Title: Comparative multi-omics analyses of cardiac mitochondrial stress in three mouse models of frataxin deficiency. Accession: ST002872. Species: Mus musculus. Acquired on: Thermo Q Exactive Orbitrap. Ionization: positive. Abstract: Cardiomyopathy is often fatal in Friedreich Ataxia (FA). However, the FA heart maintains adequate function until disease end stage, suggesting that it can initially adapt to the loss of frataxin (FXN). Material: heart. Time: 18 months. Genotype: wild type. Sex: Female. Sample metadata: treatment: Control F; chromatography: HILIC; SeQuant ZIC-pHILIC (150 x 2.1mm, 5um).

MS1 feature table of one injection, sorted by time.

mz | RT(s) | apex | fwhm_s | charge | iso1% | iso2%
481.281 | 179 | 5.2e4 | 10 | - | - | -
402.233 | 179 | 4.9e4 | 5 | - | - | -
169.134 | 179 | 4.9e4 | 8 | - | - | -
310.114 | 179 | 4.7e4 | 12 | - | - | -
252.144 | 179 | 4.5e4 | 8 | - | - | -
202.144 | 179 | 4.3e4 | 17 | - | - | -
430.265 | 179 | 4.2e4 | 6 | - | - | -
258.116 | 179 | 4.1e4 | 5 | - | - | -
89.060 | 179 | 3.8e4 | 6 | - | - | -
622.365 | 179 | 3.7e4 | 9 | - | - | -
192.123 | 180 | 1.8e5 | 6 | - | - | -
340.196 | 180 | 1.7e5 | 6 | - | - | -
265.139 | 180 | 1.6e5 | 5 | - | - | -
534.312 | 180 | 1.5e5 | 5 | - | - | -
342.239 | 180 | 9.9e4 | 8 | - | - | -
533.326 | 180 | 9.1e4 | 9 | - | - | -
203.103 | 180 | 8.5e4 | 6 | - | - | -
248.164 | 180 | 6.8e4 | 9 | - | - | -
618.333 | 180 | 6.6e4 | 5 | - | - | -
183.074 | 180 | 6.2e4 | 6 | - | - | -
236.149 | 180 | 6.0e4 | 9 | - | - | -
202.107 | 180 | 6.0e4 | 52 | - | - | -
222.149 | 180 | 5.8e4 | 10 | - | - | -
310.199 | 180 | 5.2e4 | 6 | - | - | -
234.134 | 180 | 5.1e4 | 10 | - | - | -
83.063 | 180 | 3.9e4 | 26 | - | - | -
202.071 | 180 | 3.2e4 | 20 | - | - | -
155.118 | 182 | 1.0e5 | 26 | - | - | -
225.133 | 182 | 8.2e4 | 8 | - | - | -
270.191 | 182 | 7.9e4 | 8 | - | - | -
574.307 | 182 | 5.9e4 | 7 | - | - | -
310.222 | 182 | 3.7e4 | 75 | - | - | -
330.227 | 183 | 3.1e5 | 10 | 1 | 16 | -
490.286 | 183 | 1.3e5 | 9 | 1 | 27 | -
264.098 | 183 | 4.2e4 | 23 | - | - | -
230.175 | 183 | 4.2e4 | 14 | - | - | -
168.077 | 184 | 6.4e4 | 32 | - | - | -
183.113 | 184 | 3.3e4 | 53 | - | - | -
162.112 | 186 | 4.1e5 | 20 | 1 | 9 | -
132.077 | 186 | 8.1e4 | 27 | - | - | -
296.170 | 186 | 5.6e4 | 22 | - | - | -
272.185 | 186 | 4.3e4 | 49 | - | - | -
300.093 | 186 | 3.3e4 | 27 | - | - | -
234.149 | 187 | 3.7e4 | 34 | - | - | -
131.118 | 188 | 7.7e4 | 75 | - | - | -
158.190 | 188 | 4.8e4 | 58 | - | - | -
192.944 | 190 | 5.6e4 | 23 | - | - | -
190.107 | 194 | 1.4e5 | 49 | - | - | -
299.100 | 194 | 8.0e4 | 31 | - | - | -
446.260 | 194 | 6.8e4 | 39 | - | - | -
196.993 | 196 | 4.9e4 | 146 | - | - | -
140.071 | 196 | 3.6e4 | 21 | - | - | -
123.050 | 199 | 1.1e5 | 5 | - | - | -
123.048 | 199 | 5.5e4 | 6 | - | - | -
416.373 | 199 | 4.8e4 | 41 | - | - | -
271.152 | 199 | 4.6e4 | 74 | - | - | -
182.190 | 199 | 4.0e4 | 167 | - | - | -
75.100 | 199 | 3.5e4 | 139 | - | - | -
268.998 | 200 | 1.8e5 | 6 | - | - | -
123.050 | 200 | 1.1e5 | 13 | - | - | -
256.175 | 200 | 3.9e4 | 38 | - | - | -
87.092 | 200 | 3.5e4 | 79 | - | - | -
273.167 | 201 | 1.4e5 | 45 | - | - | -
208.154 | 203 | 4.8e4 | 47 | - | - | -
124.052 | 205 | 2.5e5 | 26 | - | - | -
360.033 | 205 | 1.5e5 | 36 | 1 | 17 | -
198.011 | 205 | 7.9e4 | 104 | - | - | -
146.074 | 205 | 7.7e4 | 18 | - | - | -
382.015 | 205 | 7.6e4 | 35 | - | - | -
79.041 | 205 | 4.8e4 | 26 | - | - | -
442.338 | 206 | 8.3e4 | 5 | - | - | -
146.060 | 206 | 4.0e4 | 79 | - | - | -
239.149 | 206 | 3.4e4 | 27 | - | - | -
146.118 | 208 | 1.6e5 | 42 | - | - | -
211.119 | 208 | 5.7e4 | 27 | - | - | -
315.178 | 208 | 5.1e4 | 55 | - | - | -
217.104 | 208 | 5.0e4 | 42 | - | - | -
152.022 | 208 | 4.0e4 | 85 | - | - | -
123.059 | 209 | 2.2e5 | 23 | - | - | -
123.051 | 209 | 2.0e5 | 16 | - | - | -
177.095 | 209 | 3.4e4 | 27 | - | - | -
156.113 | 209 | 3.3e4 | 63 | - | - | -
328.223 | 210 | 4.7e4 | 60 | - | - | -
140.070 | 210 | 3.3e4 | 5 | - | - | -
164.082 | 212 | 2.1e5 | 26 | 1 | 10 | -
393.298 | 212 | 5.5e4 | 51 | - | - | -
74.071 | 212 | 3.6e4 | 38 | - | - | -
166.052 | 212 | 3.4e4 | 38 | - | - | -
220.082 | 212 | 3.3e4 | 35 | - | - | -
127.123 | 213 | 3.4e4 | 94 | - | - | -
104.992 | 214 | 2.7e5 | 110 | - | - | -
186.995 | 214 | 1.7e5 | 42 | - | - | -
119.060 | 214 | 1.1e5 | 27 | - | - | -
351.001 | 214 | 5.5e4 | 39 | - | - | -
133.032 | 214 | 3.3e4 | 26 | - | - | -
154.050 | 215 | 2.0e5 | 26 | - | - | -
123.061 | 215 | 1.5e5 | 17 | - | - | -
146.075 | 215 | 1.3e5 | 13 | - | - | -
123.062 | 215 | 5.6e4 | 25 | - | - | -
147.055 | 215 | 4.6e4 | 175 | - | - | -
204.087 | 215 | 4.2e4 | 31 | - | - | -
159.100 | 215 | 4.1e4 | 176 | - | - | -
175.048 | 217 | 1.4e5 | 25 | - | - | -
146.086 | 217 | 1.1e5 | 22 | - | - | -
215.125 | 217 | 5.1e4 | 60 | - | - | -
168.102 | 217 | 4.3e4 | 35 | - | - | -
150.078 | 217 | 4.0e4 | 92 | - | - | -
150.058 | 218 | 2.3e5 | 27 | 1 | 14 | -
146.087 | 218 | 1.2e5 | 25 | - | - | -
195.117 | 218 | 3.6e4 | 26 | - | - | -
170.092 | 218 | 3.6e4 | 34 | - | - | -
303.118 | 218 | 3.5e4 | 18 | - | - | -
172.040 | 219 | 2.6e5 | 26 | - | - | -
177.066 | 219 | 1.8e5 | 27 | - | - | -
220.064 | 219 | 1.3e5 | 34 | - | - | -
550.629 | 219 | 5.7e4 | 122 | - | - | -
761.220 | 219 | 4.9e4 | 178 | - | - | -
83.063 | 219 | 4.5e4 | 71 | - | - | -
192.175 | 219 | 3.7e4 | 35 | - | - | -
104.016 | 221 | 4.7e4 | 25 | - | - | -
147.079 | 222 | 6.1e4 | 8 | - | - | -
156.102 | 222 | 4.6e4 | 147 | - | - | -
202.180 | 223 | 2.0e5 | 29 | 1 | 11 | -
299.141 | 223 | 6.4e4 | 18 | - | - | -
154.086 | 223 | 4.5e4 | 34 | - | - | -
222.097 | 226 | 7.9e4 | 25 | - | - | -
124.052 | 226 | 5.5e4 | 8 | - | - | -
136.039 | 226 | 4.4e4 | 43 | - | - | -
96.044 | 227 | 2.5e5 | 25 | - | - | -
167.093 | 227 | 1.4e5 | 25 | - | - | -
192.123 | 230 | 6.1e4 | 34 | - | - | -
299.183 | 230 | 3.9e4 | 55 | - | - | -
208.118 | 231 | 1.6e5 | 29 | - | - | -
133.076 | 232 | 3.3e4 | 93 | - | - | -
148.097 | 234 | 2.7e5 | 24 | 1 | 8 | -
222.116 | 235 | 1.7e5 | 30 | 1 | 12 | -
402.233 | 235 | 1.1e5 | 38 | 1 | 21 | -
126.128 | 235 | 8.5e4 | 25 | - | - | -
252.144 | 235 | 4.8e4 | 29 | - | - | -
277.139 | 235 | 3.8e4 | 32 | - | - | -
154.097 | 236 | 1.2e5 | 29 | - | - | -
150.091 | 238 | 1.5e5 | 29 | - | - | -
220.133 | 239 | 1.9e5 | 34 | 1 | 17 | -
141.102 | 239 | 4.2e4 | 70 | - | - | -
178.159 | 239 | 3.4e4 | 38 | - | - | -
307.150 | 240 | 7.2e4 | 50 | - | - | -
250.093 | 242 | 3.9e5 | 24 | 1 | 10 | -
165.926 | 242 | 4.4e4 | 71 | - | - | -
184.003 | 242 | 3.6e4 | 152 | - | - | -
193.109 | 246 | 9.4e4 | 24 | - | - | -
259.129 | 246 | 8.2e4 | 22 | - | - | -
134.071 | 246 | 4.5e4 | 145 | - | - | -
164.092 | 248 | 1.8e5 | 25 | - | - | -
323.145 | 251 | 9.6e4 | 29 | - | - | -
225.029 | 253 | 1.2e5 | 164 | - | - | -
305.215 | 255 | 6.4e4 | 50 | - | - | -
222.185 | 256 | 8.0e4 | 42 | - | - | -
271.166 | 256 | 3.4e4 | 104 | - | - | -
104.107 | 261 | 3.9e5 | 22 | 1 | 6 | -
304.212 | 261 | 3.8e5 | 50 | - | - | -
188.092 | 261 | 2.4e5 | 28 | 1 | 11 | -
258.170 | 261 | 1.8e5 | 51 | 1 | 15 | -
154.059 | 261 | 1.1e5 | 5 | - | - | -
148.060 | 261 | 1.1e5 | 8 | - | - | -
160.133 | 261 | 1.0e5 | 7 | - | - | -
162.113 | 261 | 9.5e4 | 8 | - | - | -
176.139 | 261 | 9.4e4 | 89 | - | - | -
101.107 | 261 | 7.4e4 | 28 | - | - | -
172.119 | 261 | 3.5e4 | 86 | - | - | -
146.019 | 263 | 1.4e5 | 76 | - | - | -
284.972 | 263 | 4.5e4 | 72 | - | - | -
173.129 | 263 | 4.2e4 | 39 | - | - | -
433.005 | 263 | 4.0e4 | 91 | - | - | -
140.071 | 263 | 3.7e4 | 55 | - | - | -
122.547 | 264 | 6.4e4 | 8 | - | - | -
159.085 | 265 | 6.0e4 | 35 | - | - | -
174.149 | 269 | 1.1e5 | 29 | - | - | -
208.170 | 269 | 4.9e4 | 30 | - | - | -
144.982 | 271 | 3.9e5 | 21 | 1 | 5 | 48
177.095 | 271 | 1.2e5 | 33 | - | - | -
386.238 | 272 | 4.6e4 | 30 | - | - | -
358.207 | 273 | 1.7e5 | 31 | 1 | 16 | -
164.143 | 273 | 1.2e5 | 31 | - | - | -
254.118 | 273 | 9.5e4 | 29 | - | - | -
334.986 | 274 | 3.3e4 | 24 | - | - | -
252.109 | 276 | 2.5e5 | 20 | - | - | -
208.118 | 276 | 2.3e5 | 20 | 1 | 11 | -
232.118 | 276 | 8.2e4 | 29 | - | - | -
161.092 | 277 | 2.1e5 | 20 | - | - | -
183.074 | 277 | 1.3e5 | 17 | - | - | -
250.009 | 277 | 5.2e4 | 17 | - | - | -
134.073 | 277 | 4.9e4 | 35 | - | - | -
121.051 | 277 | 4.4e4 | 17 | - | - | -
219.145 | 278 | 9.2e4 | 18 | - | - | -
268.152 | 278 | 3.6e4 | 30 | - | - | -
206.150 | 278 | 3.3e4 | 18 | - | - | -
200.139 | 280 | 6.0e4 | 17 | - | - | -
225.013 | 280 | 3.3e4 | 18 | - | - | -
142.086 | 281 | 2.0e5 | 21 | 1 | 9 | -
303.200 | 281 | 9.6e4 | 36 | - | - | -
80.948 | 281 | 6.1e4 | 164 | - | - | -
134.076 | 282 | 1.4e5 | 8 | - | - | -
192.069 | 286 | 5.5e4 | 19 | - | - | -
276.050 | 286 | 5.2e4 | 15 | - | - | -
117.113 | 286 | 4.0e4 | 25 | - | - | -
192.102 | 286 | 3.4e4 | 28 | - | - | -
140.070 | 286 | 3.2e4 | 18 | - | - | -
153.090 | 287 | 3.8e4 | 90 | - | - | -
164.092 | 289 | 1.7e5 | 19 | - | - | -
236.113 | 289 | 6.0e4 | 19 | - | - | -
328.212 | 289 | 5.9e4 | 25 | - | - | -
304.155 | 289 | 4.5e4 | 12 | - | - | -
153.139 | 289 | 3.8e4 | 163 | - | - | -
206.118 | 290 | 2.4e5 | 18 | - | - | -
134.076 | 290 | 1.9e5 | 14 | - | - | -
305.151 | 290 | 1.6e5 | 12 | 1 | 15 | -
273.075 | 290 | 5.8e4 | 22 | - | - | -
210.112 | 290 | 5.4e4 | 26 | - | - | -
216.072 | 290 | 4.8e4 | 17 | - | - | -
154.061 | 291 | 4.0e4 | 40 | - | - | -
118.123 | 293 | 9.2e4 | 19 | - | - | -
337.041 | 293 | 5.3e4 | 24 | - | - | -
186.128 | 295 | 7.0e4 | 41 | - | - | -
199.144 | 295 | 5.0e4 | 24 | - | - | -
346.222 | 296 | 7.1e4 | 18 | - | - | -
139.087 | 296 | 6.9e4 | 189 | - | - | -
280.175 | 298 | 3.6e5 | 15 | 1 | 12 | -
174.128 | 298 | 3.3e5 | 27 | 1 | 13 | -
266.139 | 298 | 2.8e5 | 19 | 1 | 15 | -
194.154 | 298 | 6.8e4 | 22 | - | - | -
315.060 | 299 | 7.6e4 | 27 | - | - | -
178.107 | 299 | 5.8e4 | 28 | - | - | -
174.185 | 299 | 5.8e4 | 20 | - | - | -
155.070 | 299 | 4.9e4 | 18 | - | - | -
252.144 | 300 | 4.3e5 | 14 | 1 | 11 | -
252.064 | 300 | 3.8e5 | 27 | 1 | 10 | -
235.118 | 300 | 3.8e5 | 14 | 1 | 11 | -
173.081 | 300 | 2.3e5 | 27 | - | - | -
222.005 | 300 | 1.4e5 | 51 | - | - | -
290.196 | 300 | 1.2e5 | 22 | - | - | -
329.174 | 300 | 5.8e4 | 14 | - | - | -
666.249 | 300 | 5.4e4 | 14 | - | - | -
212.139 | 300 | 4.4e4 | 24 | - | - | -
217.107 | 302 | 4.3e5 | 14 | 1 | 10 | -
245.113 | 302 | 2.0e5 | 14 | 1 | 13 | -
150.128 | 302 | 1.4e5 | 21 | - | - | -
459.157 | 302 | 8.2e4 | 18 | 1 | 25 | -
297.154 | 302 | 8.0e4 | 20 | - | - | -
298.155 | 302 | 7.3e4 | 20 | - | - | -
268.038 | 302 | 7.2e4 | 24 | - | - | -
495.134 | 302 | 4.4e4 | 14 | - | - | -
208.081 | 302 | 4.0e4 | 13 | - | - | -
266.153 | 303 | 4.6e5 | 14 | 1 | 13 | -
253.158 | 303 | 3.9e5 | 15 | 1 | 18 | -
314.181 | 303 | 3.0e5 | 19 | 1 | 15 | -
644.268 | 303 | 1.7e5 | 10 | 1 | 30 | -
622.286 | 303 | 1.1e5 | 9 | - | - | -
319.136 | 303 | 1.0e5 | 19 | - | - | -
342.212 | 303 | 9.1e4 | 19 | - | - | -
328.100 | 303 | 8.9e4 | 14 | - | - | -
851.361 | 303 | 7.6e4 | 9 | 1 | 42 | -
262.084 | 303 | 4.4e4 | 18 | - | - | -
204.995 | 303 | 4.1e4 | 18 | - | - | -
639.312 | 303 | 4.0e4 | 6 | - | - | -
311.163 | 303 | 3.6e4 | 10 | - | - | -
271.108 | 304 | 4.6e5 | 20 | 1 | 16 | -
167.048 | 304 | 4.4e5 | 18 | - | - | -
209.100 | 304 | 2.1e5 | 16 | - | - | -
246.056 | 304 | 2.0e5 | 20 | - | - | -
122.547 | 304 | 1.1e5 | 5 | - | - | -
347.095 | 304 | 1.0e5 | 15 | 1 | 31 | -
364.077 | 304 | 7.0e4 | 15 | - | - | -
89.115 | 304 | 4.3e4 | 174 | - | - | -
163.050 | 304 | 4.3e4 | 176 | - | - | -
102.034 | 304 | 4.0e4 | 15 | - | - | -
164.067 | 304 | 3.3e4 | 22 | - | - | -
187.108 | 305 | 1.2e5 | 18 | - | - | -
83.085 | 305 | 8.1e4 | 14 | - | - | -
249.127 | 305 | 5.4e4 | 13 | - | - | -
834.239 | 305 | 3.9e4 | 28 | - | - | -
197.092 | 305 | 3.5e4 | 45 | - | - | -
216.138 | 305 | 3.4e4 | 36 | - | - | -
293.090 | 307 | 1.5e5 | 28 | - | - | -
238.180 | 307 | 1.1e5 | 48 | - | - | -
208.113 | 307 | 1.0e5 | 13 | - | - | -
166.108 | 307 | 7.7e4 | 13 | - | - | -
220.137 | 307 | 7.5e4 | 19 | - | - | -
331.117 | 307 | 6.8e4 | 15 | - | - | -
144.138 | 307 | 4.9e4 | 199 | - | - | -
522.153 | 307 | 4.2e4 | 18 | - | - | -
391.096 | 307 | 3.9e4 | 18 | - | - | -
419.188 | 307 | 3.6e4 | 15 | - | - | -
140.002 | 308 | 1.9e5 | 48 | - | - | -
123.092 | 308 | 7.8e4 | 14 | - | - | -
288.041 | 308 | 3.9e4 | 25 | - | - | -
308.279 | 308 | 3.6e4 | 169 | - | - | -
85.028 | 309 | 7.2e4 | 10 | - | - | -
192.087 | 309 | 5.2e4 | 11 | - | - | -
208.133 | 309 | 4.0e4 | 12 | - | - | -
172.094 | 310 | 1.8e5 | 10 | - | - | -
235.162 | 310 | 5.5e4 | 18 | - | - | -
576.139 | 310 | 3.9e4 | 5 | - | - | -
154.005 | 312 | 7.9e4 | 37 | - | - | -
232.135 | 313 | 9.4e4 | 16 | - | - | -
71.049 | 313 | 4.4e4 | 6 | - | - | -
549.120 | 313 | 4.3e4 | 7 | - | - | -
300.192 | 313 | 4.2e4 | 9 | - | - | -
98.060 | 313 | 3.4e4 | 5 | - | - | -
222.149 | 313 | 3.3e4 | 21 | - | - | -
232.145 | 314 | 3.9e5 | 17 | - | - | -
233.152 | 314 | 2.1e5 | 18 | - | - | -
232.132 | 314 | 5.1e4 | 7 | - | - | -
224.088 | 314 | 4.5e4 | 9 | - | - | -
85.028 | 315 | 1.2e5 | 12 | - | - | -
190.107 | 315 | 9.5e4 | 13 | - | - | -
80.948 | 315 | 7.9e4 | 12 | - | - | -
196.993 | 315 | 6.3e4 | 7 | - | - | -
112.087 | 315 | 4.3e4 | 16 | - | - | -
401.983 | 315 | 4.1e4 | 6 | - | - | -
427.005 | 316 | 1.2e5 | 24 | - | - | -
149.023 | 316 | 4.9e4 | 21 | - | - | -
254.136 | 318 | 4.8e5 | 17 | 1 | 13 | -
208.118 | 318 | 1.7e5 | 17 | - | - | -
288.180 | 318 | 5.0e4 | 25 | - | - | -
277.201 | 318 | 4.9e4 | 24 | - | - | -
119.035 | 319 | 1.5e5 | 7 | - | - | -
399.986 | 319 | 5.7e4 | 8 | - | - | -
268.080 | 320 | 3.3e5 | 17 | - | - | -
557.168 | 320 | 2.0e5 | 16 | - | - | -
454.024 | 320 | 7.7e4 | 14 | - | - | -
202.048 | 320 | 6.9e4 | 14 | - | - | -
164.107 | 320 | 5.6e4 | 11 | - | - | -
308.279 | 320 | 5.5e4 | 13 | - | - | -
268.132 | 321 | 2.6e5 | 17 | - | - | -
291.089 | 321 | 2.2e5 | 16 | - | - | -
268.063 | 321 | 1.3e5 | 6 | - | - | -
268.052 | 321 | 1.2e5 | 10 | - | - | -
132.077 | 321 | 9.0e4 | 5 | - | - | -
352.092 | 321 | 8.5e4 | 12 | - | - | -
155.118 | 321 | 7.3e4 | 6 | - | - | -
218.186 | 321 | 5.9e4 | 13 | - | - | -
661.200 | 321 | 3.5e4 | 14 | - | - | -
633.169 | 322 | 4.5e5 | 18 | 1 | 30 | -
309.131 | 322 | 1.4e5 | 13 | - | - | -
250.051 | 322 | 6.2e4 | 18 | - | - | -
636.143 | 324 | 2.8e5 | 18 | - | - | -
119.035 | 324 | 1.9e5 | 5 | - | - | -
83.062 | 324 | 1.3e5 | 7 | - | - | -
71.012 | 324 | 7.3e4 | 12 | - | - | -
73.027 | 324 | 3.3e4 | 16 | - | - | -
479.192 | 325 | 4.2e5 | 17 | 1 | 18 | -
410.073 | 325 | 2.8e5 | 24 | - | - | -
178.072 | 325 | 1.2e5 | 19 | - | - | -
73.028 | 325 | 1.1e5 | 14 | - | - | -
617.191 | 325 | 1.0e5 | 14 | - | - | -
136.054 | 325 | 9.8e4 | 11 | - | - | -
331.112 | 325 | 9.5e4 | 16 | - | - | -
275.103 | 325 | 7.0e4 | 16 | - | - | -
195.088 | 325 | 6.7e4 | 7 | - | - | -
291.082 | 325 | 4.8e4 | 10 | - | - | -
407.099 | 326 | 4.8e5 | 27 | 1 | 18 | -
177.088 | 326 | 3.5e5 | 23 | - | - | -
366.072 | 326 | 2.9e5 | 25 | 1 | 22 | -
609.125 | 326 | 2.8e5 | 20 | 1 | 33 | 45
573.148 | 326 | 2.0e5 | 18 | 1 | 36 | -
136.056 | 326 | 1.7e5 | 11 | - | - | -
330.203 | 326 | 9.3e4 | 23 | - | - | -
558.171 | 326 | 8.3e4 | 8 | - | - | -
323.121 | 326 | 8.1e4 | 12 | - | - | -
273.167 | 326 | 7.5e4 | 12 | - | - | -
133.049 | 326 | 6.5e4 | 8 | - | - | -
181.097 | 326 | 5.7e4 | 13 | - | - | -
140.068 | 326 | 5.0e4 | 13 | - | - | -
391.121 | 326 | 4.8e4 | 16 | - | - | -
170.970 | 326 | 3.3e4 | 11 | - | - | -
229.155 | 327 | 1.1e5 | 19 | - | - | -
178.107 | 327 | 1.0e5 | 14 | - | - | -
134.118 | 327 | 8.3e4 | 8 | - | - | -
172.112 | 327 | 5.9e4 | 12 | - | - | -
714.443 | 327 | 5.1e4 | 14 | - | - | -
222.145 | 327 | 4.9e4 | 10 | - | - | -
138.069 | 327 | 4.1e4 | 28 | - | - | -
160.062 | 328 | 2.3e5 | 24 | - | - | -
160.097 | 328 | 8.2e4 | 18 | - | - | -
209.150 | 328 | 5.5e4 | 13 | - | - | -
140.143 | 328 | 5.4e4 | 16 | - | - | -
175.119 | 328 | 5.1e4 | 24 | - | - | -
213.123 | 328 | 4.2e4 | 52 | - | - | -
136.056 | 330 | 1.7e5 | 12 | - | - | -
256.022 | 330 | 7.7e4 | 11 | - | - | -
369.046 | 330 | 5.8e4 | 17 | - | - | -
413.103 | 330 | 4.8e4 | 24 | - | - | -
164.056 | 330 | 4.4e4 | 17 | - | - | -
172.116 | 330 | 3.6e4 | 16 | - | - | -
188.092 | 331 | 2.2e5 | 26 | - | - | -
372.076 | 331 | 1.9e5 | 13 | - | - | -
136.067 | 331 | 1.5e5 | 17 | - | - | -
388.053 | 331 | 8.5e4 | 16 | - | - | -
234.041 | 331 | 7.5e4 | 12 | - | - | -
405.036 | 331 | 5.5e4 | 16 | - | - | -
